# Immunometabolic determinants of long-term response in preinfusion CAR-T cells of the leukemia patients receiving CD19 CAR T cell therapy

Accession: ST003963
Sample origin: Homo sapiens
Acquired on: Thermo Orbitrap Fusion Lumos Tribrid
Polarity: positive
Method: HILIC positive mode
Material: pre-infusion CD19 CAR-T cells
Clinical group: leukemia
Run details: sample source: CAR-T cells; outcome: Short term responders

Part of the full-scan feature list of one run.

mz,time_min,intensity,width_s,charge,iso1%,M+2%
100.0631,0.33,1.3e5,13,-,-,-
139.0977,0.33,1.0e5,10,-,-,-
262.1297,0.33,1.0e5,8,-,-,-
223.1186,0.33,8.7e4,11,-,-,-
167.9864,0.34,3.8e5,45,-,-,-
197.0007,0.34,1.3e5,12,-,-,-
127.0750,0.34,1.1e5,6,-,-,-
186.1490,0.34,9.2e4,25,-,-,-
213.1123,0.34,8.2e4,12,-,-,-
168.9825,0.35,2.2e5,46,-,-,-
394.1541,0.35,1.4e5,42,-,-,-
195.1017,0.35,1.3e5,46,-,-,-
164.1011,0.35,1.2e5,6,-,-,-
176.1062,0.35,1.1e5,10,-,-,-
168.0768,0.35,9.3e4,5,-,-,-
230.1395,0.35,8.7e4,17,-,-,-
73.0396,0.35,8.4e4,8,-,-,-
123.0803,0.37,9.0e5,6,-,-,-
348.2017,0.37,1.0e5,11,-,-,-
115.0946,0.37,8.6e4,20,-,-,-
283.1752,0.37,1.2e5,42,-,-,-
294.2066,0.37,1.1e5,32,-,-,-
280.2636,0.37,1.1e5,38,-,-,-
239.1643,0.37,9.8e4,18,-,-,-
420.2592,0.37,8.7e4,8,-,-,-
412.3422,0.37,8.7e4,11,-,-,-
222.1489,0.38,3.4e5,60,-,-,-
262.1915,0.38,1.2e5,41,-,-,-
300.1806,0.38,8.9e4,13,-,-,-
482.4047,0.38,8.5e4,12,-,-,-
194.9973,0.39,6.7e5,46,-,-,-
182.0813,0.39,1.6e5,45,-,-,-
173.1285,0.39,1.0e5,42,-,-,-
113.1072,0.40,8.1e5,5,-,-,-
223.9265,0.40,1.4e5,37,-,-,-
261.1598,0.40,1.2e5,18,-,-,-
282.2792,0.40,8.5e4,4,-,-,-
352.1420,0.40,8.3e4,4,-,-,-
184.0016,0.41,2.3e5,46,-,-,-
123.0916,0.41,2.1e5,59,-,-,-
156.0768,0.41,1.1e5,7,-,-,-
225.1486,0.41,8.4e4,23,-,-,-
396.9789,0.42,1.1e5,42,-,-,-
86.0793,0.44,3.7e5,3,-,-,-
158.0924,0.44,2.0e5,6,-,-,-
402.9877,0.44,1.4e5,40,-,-,-
126.9719,0.44,1.1e5,29,-,-,-
168.0767,0.44,9.4e4,3,-,-,-
93.0699,0.44,9.0e4,15,-,-,-
199.1694,0.44,8.2e4,8,-,-,-
329.1578,0.45,1.0e5,18,-,-,-
332.1705,0.45,9.4e4,3,-,-,-
388.2542,0.45,9.1e4,22,-,-,-
196.9949,0.46,1.2e5,43,-,-,-
324.2018,0.47,8.7e4,21,-,-,-
140.0818,0.47,8.8e5,3,-,-,-
126.1025,0.47,5.6e5,6,-,-,-
231.1355,0.47,2.0e5,6,-,-,-
162.1026,0.47,9.3e4,5,-,-,-
300.2019,0.49,1.1e5,41,-,-,-
196.1446,0.49,9.6e4,3,-,-,-
227.0093,0.50,1.3e5,45,-,-,-
360.2017,0.50,1.2e5,22,-,-,-
137.1073,0.50,1.0e5,46,-,-,-
198.1125,0.50,1.0e5,45,-,-,-
115.9640,0.50,8.6e4,5,-,-,-
164.1069,0.51,1.4e5,52,-,-,-
265.0037,0.51,9.9e4,5,-,-,-
332.1706,0.51,9.5e4,3,-,-,-
138.0913,0.52,9.1e5,54,-,-,-
114.0912,0.52,9.0e5,3,-,-,-
113.1072,0.52,8.1e5,4,-,-,-
124.0523,0.52,5.1e5,31,-,-,-
151.9752,0.52,1.6e5,38,-,-,-
251.1854,0.52,1.5e5,40,-,-,-
310.9186,0.52,1.0e5,24,-,-,-
406.2438,0.52,9.8e4,10,-,-,-
281.9939,0.52,8.9e4,11,-,-,-
256.1545,0.52,8.3e4,18,-,-,-
123.0803,0.53,9.3e5,13,-,-,-
139.9878,0.53,9.0e5,46,-,-,-
141.9833,0.53,3.2e5,45,-,-,-
178.9863,0.53,3.0e5,46,-,-,-
179.1180,0.53,2.5e5,48,-,-,-
208.9986,0.53,2.2e5,46,-,-,-
169.9659,0.53,2.1e5,8,-,-,-
169.0018,0.53,1.9e5,19,-,-,-
397.9629,0.53,1.9e5,46,1,36,-
214.1227,0.53,1.7e5,22,-,-,-
361.9612,0.53,1.5e5,41,-,-,-
180.9817,0.53,1.5e5,12,-,-,-
225.9219,0.53,1.3e5,38,-,-,-
122.1008,0.53,1.1e5,16,-,-,-
256.1907,0.53,1.1e5,14,-,-,-
200.9682,0.53,1.1e5,16,-,-,-
135.1168,0.53,9.8e4,28,-,-,-
127.0749,0.53,9.8e4,7,-,-,-
148.1121,0.53,9.6e4,35,-,-,-
236.1646,0.53,9.6e4,17,-,-,-
75.0934,0.53,9.6e4,26,-,-,-
404.2281,0.53,9.4e4,7,-,-,-
221.1173,0.53,9.1e4,5,-,-,-
158.0964,0.53,8.7e4,26,-,-,-
271.0143,0.53,8.1e4,8,-,-,-
388.2331,0.54,8.8e4,4,-,-,-
348.2017,0.56,1.1e5,19,-,-,-
374.2173,0.57,1.0e5,28,-,-,-
220.1332,0.57,9.7e4,7,-,-,-
216.9793,0.57,8.4e4,25,-,-,-
113.1072,0.58,8.0e5,3,-,-,-
330.2640,0.58,1.2e5,31,-,-,-
242.2117,0.58,1.0e5,8,-,-,-
136.0869,0.59,6.4e5,7,-,-,-
165.1134,0.59,3.3e5,8,-,-,-
188.0930,0.59,2.1e5,14,-,-,-
200.0929,0.59,2.0e5,5,-,-,-
150.1026,0.59,1.9e5,9,-,-,-
181.1085,0.59,1.7e5,12,-,-,-
189.1136,0.59,1.6e5,9,-,-,-
156.0768,0.59,1.4e5,12,-,-,-
139.0977,0.59,1.2e5,9,-,-,-
142.0611,0.59,1.1e5,16,-,-,-
218.1400,0.59,8.1e4,14,-,-,-
161.0821,0.59,3.6e5,6,-,-,-
229.1196,0.59,2.0e5,8,-,-,-
214.1083,0.59,1.3e5,15,-,-,-
90.0913,0.59,1.1e5,42,-,-,-
191.1291,0.59,1.0e5,3,-,-,-
245.1510,0.59,9.3e4,4,-,-,-
294.1007,0.59,8.9e4,5,-,-,-
100.1120,0.59,8.4e4,7,-,-,-
179.0928,0.60,3.8e5,6,-,-,-
96.0681,0.60,3.4e5,4,-,-,-
107.0603,0.60,2.1e5,10,-,-,-
165.0771,0.60,2.0e5,6,-,-,-
121.0635,0.60,1.8e5,4,-,-,-
183.0879,0.60,1.2e5,6,-,-,-
82.0525,0.60,1.2e5,6,-,-,-
262.1299,0.60,1.1e5,4,-,-,-
135.0665,0.60,1.1e5,16,-,-,-
220.1193,0.60,1.1e5,6,-,-,-
125.0841,0.60,1.0e5,4,-,-,-
211.9972,0.60,9.5e4,5,-,-,-
215.1038,0.60,9.1e4,10,-,-,-
162.1026,0.60,9.0e4,8,-,-,-
164.1182,0.60,8.8e4,3,-,-,-
112.0869,0.61,6.2e5,5,-,-,-
126.1025,0.61,5.2e5,7,-,-,-
128.1182,0.61,2.1e5,5,-,-,-
289.2568,0.61,1.9e5,46,-,-,-
194.0054,0.61,1.3e5,45,-,-,-
352.1420,0.61,1.0e5,9,-,-,-
438.3791,0.61,9.9e4,28,-,-,-
332.2069,0.61,9.4e4,11,-,-,-
270.2793,0.61,9.3e4,15,-,-,-
208.1192,0.61,8.4e4,5,-,-,-
209.0130,0.62,6.3e5,45,-,-,-
151.0977,0.62,5.4e5,7,-,-,-
198.1489,0.62,5.1e5,54,-,-,-
101.0345,0.62,4.5e5,6,-,-,-
76.0393,0.62,4.0e5,5,-,-,-
145.0972,0.62,3.5e5,7,-,-,-
167.0927,0.62,2.4e5,6,-,-,-
126.0662,0.62,2.2e5,9,-,-,-
158.0924,0.62,2.0e5,6,-,-,-
435.1794,0.62,1.7e5,46,-,-,-
152.0818,0.62,1.6e5,9,-,-,-
231.1356,0.62,1.5e5,13,-,-,-
103.0502,0.62,1.5e5,14,-,-,-
184.1083,0.62,1.4e5,13,-,-,-
290.1054,0.62,1.3e5,18,-,-,-
139.0947,0.62,1.0e5,41,-,-,-
201.0695,0.62,9.2e4,2,-,-,-
127.0746,0.62,9.1e4,6,-,-,-
335.0107,0.63,5.2e5,3,-,-,-
149.0822,0.63,4.6e5,7,-,-,-
176.0931,0.63,2.1e5,10,-,-,-
204.1242,0.63,1.9e5,8,-,-,-
217.1196,0.63,1.9e5,7,-,-,-
230.1394,0.63,9.2e4,13,-,-,-
131.0703,0.63,8.9e4,5,-,-,-
270.1458,0.63,8.7e4,10,-,-,-
261.1598,0.63,8.4e4,12,-,-,-
157.9746,0.64,1.4e5,45,-,-,-
206.1399,0.64,1.3e5,6,-,-,-
167.0815,0.64,1.0e5,22,-,-,-
256.1306,0.64,8.9e4,8,-,-,-
186.1489,0.64,8.6e4,15,-,-,-
223.1188,0.64,8.4e4,8,-,-,-
124.0523,0.65,4.9e5,5,-,-,-
158.0964,0.65,8.7e4,15,-,-,-
255.1590,0.66,8.3e4,17,-,-,-
178.2826,0.67,8.7e4,3,-,-,-
108.0556,0.68,1.3e5,16,-,-,-
176.1063,0.68,1.1e5,5,-,-,-
344.2279,0.68,1.1e5,37,-,-,-
122.0812,0.69,1.2e5,44,-,-,-
170.1539,0.69,8.8e4,6,-,-,-
288.1807,0.70,8.5e4,7,-,-,-
75.0934,0.71,1.2e5,16,-,-,-
240.1960,0.71,9.7e4,11,-,-,-
127.0744,0.71,8.8e4,5,-,-,-
97.0647,0.72,4.1e5,6,-,-,-
185.0921,0.72,9.1e4,23,-,-,-
182.1653,0.72,8.3e4,6,-,-,-
200.9682,0.73,1.1e5,5,-,-,-
265.0037,0.73,9.8e4,4,-,-,-
171.1128,0.73,9.6e4,24,-,-,-
192.1020,0.73,8.9e4,11,-,-,-
242.2117,0.73,8.3e4,7,-,-,-
177.1135,0.74,1.9e5,5,-,-,-
143.1179,0.74,1.7e5,56,-,-,-
162.1025,0.74,1.1e5,3,-,-,-
121.0761,0.74,1.1e5,21,-,-,-
241.1436,0.74,9.3e4,21,-,-,-
184.1697,0.74,8.5e4,33,-,-,-
155.9742,0.75,1.3e5,21,-,-,-
197.0008,0.75,1.1e5,6,-,-,-
242.1391,0.75,8.4e4,30,-,-,-
268.1545,0.75,8.2e4,10,-,-,-
200.9967,0.76,2.8e5,61,-,-,-
257.1273,0.76,9.4e4,12,-,-,-
300.1807,0.76,8.2e4,13,-,-,-
248.0969,0.76,1.3e5,8,-,-,-
138.0549,0.76,1.0e5,12,-,-,-
266.1056,0.76,9.5e4,12,-,-,-
266.1387,0.76,8.4e4,4,-,-,-
236.1646,0.76,8.1e4,14,-,-,-
114.0913,0.77,8.7e5,5,-,-,-
419.2349,0.78,2.7e5,3,-,-,-
96.0682,0.78,2.6e5,4,-,-,-
96.0556,0.78,2.4e5,10,-,-,-
154.0975,0.78,1.7e5,16,-,-,-
363.1722,0.78,1.5e5,3,-,-,-
100.0631,0.78,1.4e5,4,-,-,-
121.0635,0.78,1.2e5,6,-,-,-
211.9971,0.78,1.2e5,4,-,-,-
213.1123,0.78,9.2e4,18,-,-,-
492.3237,0.79,4.4e5,3,-,-,-
548.3862,0.79,1.4e5,3,-,-,-
74.0983,0.80,3.5e5,7,-,-,-
380.2643,0.81,1.1e5,46,-,-,-
122.1009,0.81,1.0e5,5,-,-,-
694.3993,0.82,5.0e5,3,1,45,-
565.2478,0.82,2.7e5,3,-,-,-
679.3632,0.82,2.7e5,3,1,41,-
613.1824,0.82,1.1e5,6,-,-,-
327.0084,0.82,8.3e4,5,-,-,-
70.8113,0.83,7.9e5,3,-,-,-
610.1843,0.83,6.5e5,6,1,62,-
695.3582,0.83,5.9e5,6,-,-,-
70.8126,0.83,4.3e5,3,-,-,-
72.7032,0.83,3.7e5,3,-,-,-
70.9228,0.83,2.7e5,3,-,-,-
702.2137,0.83,2.1e5,3,1,49,-
72.7045,0.83,2.0e5,3,-,-,-
682.3633,0.83,1.8e5,5,-,-,-
70.9241,0.83,1.5e5,4,-,-,-
581.2428,0.84,8.8e5,3,1,36,-
371.1013,0.84,8.2e5,3,1,26,14
178.2841,0.84,7.1e5,3,-,-,-
355.0701,0.84,5.6e5,4,1,19,-
420.3321,0.84,3.3e5,4,-,-,-
628.1951,0.84,3.3e5,3,1,45,-
533.4135,0.84,3.1e5,6,-,-,-
223.0637,0.84,2.7e5,4,-,-,-
653.4412,0.84,2.5e5,6,1,52,-
445.1201,0.84,2.0e5,3,-,-,-
411.1803,0.84,2.0e5,2,-,-,-
171.1379,0.84,1.9e5,6,-,-,-
560.2437,0.84,1.5e5,3,-,-,-
684.2025,0.84,1.4e5,5,-,-,-
671.4704,0.84,1.3e5,4,-,-,-
307.1179,0.84,1.1e5,2,-,-,-
72.8147,0.84,1.1e5,2,-,-,-
699.5030,0.84,9.5e4,3,-,-,-
151.1230,0.84,9.4e4,8,-,-,-
388.2541,0.84,9.4e4,7,-,-,-
149.0233,0.85,8.4e5,6,-,-,-
589.3274,0.85,4.7e5,4,-,-,-
251.0468,0.85,3.6e5,3,-,-,-
554.1759,0.85,2.4e5,3,-,-,-
604.3636,0.85,2.2e5,3,-,-,-
248.0590,0.85,1.3e5,4,-,-,-
659.2873,0.85,1.1e5,6,-,-,-
604.4971,0.85,1.0e5,3,-,-,-
279.1591,0.86,2.6e5,6,-,-,-
340.3575,0.86,2.0e5,4,-,-,-
309.2062,0.86,1.8e5,6,-,-,-
700.3728,0.86,1.7e5,3,-,-,-
429.3729,0.86,1.2e5,3,-,-,-
297.0827,0.86,1.0e5,4,-,-,-
596.1944,0.86,9.9e4,2,-,-,-
576.4105,0.86,4.4e5,3,1,27,-
383.3309,0.86,4.1e5,5,-,-,-
74.0986,0.86,3.5e5,10,-,-,-
579.1673,0.86,1.4e5,3,-,-,-
74.0996,0.86,9.8e4,2,-,-,-
663.4535,0.87,7.1e5,8,1,48,-
525.1801,0.87,5.5e5,3,-,-,-
683.3469,0.87,5.0e5,3,1,46,-
98.9841,0.87,4.8e5,3,-,-,-
562.3948,0.87,4.7e5,3,-,-,-
674.4625,0.87,4.4e5,3,1,45,-
385.3465,0.87,4.1e5,5,-,-,-
670.4679,0.87,3.1e5,7,-,-,-
399.1932,0.87,2.6e5,3,-,-,-
323.1855,0.87,2.4e5,5,-,-,-
680.4800,0.87,1.7e5,7,-,-,-
577.5190,0.87,1.3e5,7,-,-,-
736.5431,0.87,1.2e5,7,-,-,-
182.1654,0.87,9.2e4,7,-,-,-
690.4572,0.88,5.7e5,4,1,41,-
432.2593,0.88,5.6e5,3,-,-,-
386.2091,0.88,4.8e5,3,-,-,-
706.4525,0.88,3.6e5,4,1,41,-
415.2327,0.88,3.6e5,2,-,-,-
542.2067,0.88,3.4e5,3,-,-,-
313.1201,0.88,3.2e5,3,-,-,-
321.2425,0.88,2.7e5,3,-,-,-
612.1844,0.88,2.7e5,8,-,-,-
267.1227,0.88,2.4e5,5,-,-,-
237.1851,0.88,2.1e5,5,-,-,-
271.1541,0.88,2.0e5,11,-,-,-
74.0989,0.88,1.9e5,10,-,-,-
270.2791,0.88,1.9e5,3,-,-,-
408.2935,0.88,1.8e5,3,-,-,-
303.2322,0.88,1.7e5,5,-,-,-
538.1638,0.88,1.7e5,13,-,-,-
348.2746,0.88,1.4e5,2,-,-,-
589.4612,0.88,1.3e5,4,-,-,-
553.3902,0.88,9.8e4,4,-,-,-
123.0997,0.89,8.4e5,8,-,-,-
369.1826,0.89,7.8e5,3,1,30,-
418.2438,0.89,5.2e5,3,-,-,-
401.2171,0.89,1.4e5,3,-,-,-
321.3153,0.90,6.6e5,3,-,-,-
191.1431,0.90,5.6e5,3,-,-,-
173.1325,0.90,5.1e5,3,-,-,-
211.1693,0.90,3.2e5,8,-,-,-
181.1588,0.90,2.2e5,3,-,-,-
254.2115,0.90,1.9e5,9,-,-,-
149.0960,0.90,1.8e5,7,-,-,-
284.2948,0.90,1.3e5,4,-,-,-
272.1494,0.90,1.2e5,52,-,-,-
384.3340,0.90,1.1e5,5,-,-,-
389.2586,0.90,1.1e5,3,-,-,-
141.1022,0.90,1.1e5,26,-,-,-
277.1799,0.90,1.0e5,4,-,-,-
234.1853,0.90,9.1e4,4,-,-,-
310.3107,0.91,7.4e5,3,-,-,-
208.1696,0.91,6.5e5,3,-,-,-
198.1852,0.91,5.8e5,4,-,-,-
259.1693,0.91,5.2e5,3,-,-,-
376.2595,0.91,4.8e5,3,-,-,-
410.3744,0.91,3.6e5,2,-,-,-
195.1379,0.91,3.1e5,4,-,-,-
350.3266,0.91,2.9e5,3,-,-,-
163.1480,0.91,2.9e5,5,-,-,-
469.3889,0.91,2.6e5,2,-,-,-
282.2792,0.91,2.6e5,6,-,-,-
225.1486,0.91,2.5e5,3,-,-,-
333.3003,0.91,2.4e5,2,-,-,-
227.1643,0.91,2.2e5,4,-,-,-
393.2865,0.91,2.0e5,2,-,-,-
255.1592,0.91,1.8e5,5,-,-,-
380.3522,0.91,1.8e5,4,-,-,-
149.1325,0.91,1.6e5,8,-,-,-
255.1955,0.91,1.6e5,4,-,-,-
337.3109,0.91,1.5e5,2,-,-,-
295.2269,0.91,1.5e5,5,-,-,-
242.1752,0.91,1.5e5,10,-,-,-
204.1383,0.91,1.4e5,7,-,-,-
205.1222,0.91,1.3e5,5,-,-,-
131.0855,0.91,1.3e5,5,-,-,-
249.1487,0.91,1.2e5,3,-,-,-
137.1323,0.91,1.0e5,4,-,-,-
309.1697,0.91,8.8e4,8,-,-,-
369.3515,0.92,9.3e5,3,1,29,-
394.3526,0.92,5.6e5,3,-,-,-
528.2748,0.92,4.9e5,6,1,47,-
395.3630,0.92,4.4e5,2,-,-,-
212.2008,0.92,3.9e5,4,-,-,-
377.3258,0.92,3.4e5,2,-,-,-
307.2997,0.92,3.2e5,2,-,-,-
509.2796,0.92,2.8e5,4,-,-,-
151.1118,0.92,1.8e5,10,-,-,-
366.3730,0.92,1.6e5,5,-,-,-
518.4931,0.92,1.6e5,3,-,-,-
355.3198,0.92,1.3e5,3,-,-,-
235.1693,0.92,1.3e5,5,-,-,-
293.1748,0.92,1.0e5,3,-,-,-
221.1173,0.92,1.0e5,7,-,-,-
400.3058,0.93,3.1e5,9,-,-,-
192.1383,0.93,2.9e5,2,-,-,-
349.2942,0.93,2.9e5,4,-,-,-
366.3215,0.93,2.7e5,3,-,-,-
219.1378,0.93,1.2e5,4,-,-,-
257.0574,0.94,5.1e5,5,-,-,-
274.0839,0.94,3.7e5,5,-,-,-
